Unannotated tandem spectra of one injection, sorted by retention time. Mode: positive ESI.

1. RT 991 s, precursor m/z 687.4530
{687.454, 100}
{531.631, 46}
{226.951, 26}
{218.108, 20}
{460.282, 11}
{620.405, 10}
{670.920, 9}
{485.033, 8}
{524.472, 8}
{652.560, 8}
{589.390, 7}
{647.538, 7}
{347.960, 6}
{362.921, 6}

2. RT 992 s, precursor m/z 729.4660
{706.815, 100}
{706.472, 32}
{707.150, 20}
{707.478, 14}
{226.952, 9}
{322.006, 8}
{687.136, 8}
{707.229, 7}
{442.305, 6}
{708.800, 6}
{420.879, 5}
{714.469, 5}
{707.750, 5}
{391.301, 5}

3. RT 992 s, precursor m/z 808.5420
{808.549, 100}
{791.763, 6}
{762.486, 4}
{762.744, 3}
{723.338, 2}
{789.802, 2}
{806.779, 2}
{791.283, 2}
{794.219, 2}
{719.920, 1}
{362.924, 1}
{367.094, 1}
{779.990, 1}
{680.197, 1}

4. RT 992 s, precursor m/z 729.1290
{706.479, 100}
{706.813, 64}
{706.140, 37}
{707.154, 36}
{707.476, 20}
{707.840, 8}
{421.064, 6}
{362.944, 6}
{473.827, 6}
{707.964, 5}
{707.422, 5}
{525.245, 4}
{584.829, 4}
{322.972, 4}

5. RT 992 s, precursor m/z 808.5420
{808.547, 100}
{699.417, 4}
{791.547, 3}
{706.824, 2}
{794.505, 2}
{246.747, 2}
{707.473, 2}
{785.636, 2}
{477.977, 2}
{542.923, 2}
{574.091, 2}
{672.441, 1}
{441.964, 1}
{719.983, 1}

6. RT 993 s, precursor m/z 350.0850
{268.062, 100}
{227.035, 12}
{211.004, 11}
{210.008, 10}
{269.064, 9}
{251.034, 3}
{309.088, 2}

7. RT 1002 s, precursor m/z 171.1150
{89.943, 100}
{71.929, 71}
{72.938, 44}
{88.980, 39}
{89.935, 24}
{88.986, 21}
{71.933, 16}
{112.954, 16}
{88.956, 12}
{112.963, 12}
{68.949, 10}
{88.911, 8}
{93.054, 6}
{130.009, 5}

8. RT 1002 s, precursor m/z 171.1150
{71.930, 100}
{89.942, 56}
{88.982, 30}
{112.960, 22}
{72.939, 17}
{89.935, 15}
{60.985, 5}
{84.961, 4}
{113.965, 4}
{68.945, 3}
{72.932, 3}

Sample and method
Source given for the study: cover crops
Preparation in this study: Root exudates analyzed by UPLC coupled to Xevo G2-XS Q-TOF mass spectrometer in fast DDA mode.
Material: root exudate
Dataset: CoverCrop RootExudates LCMS/MS DDA
Repository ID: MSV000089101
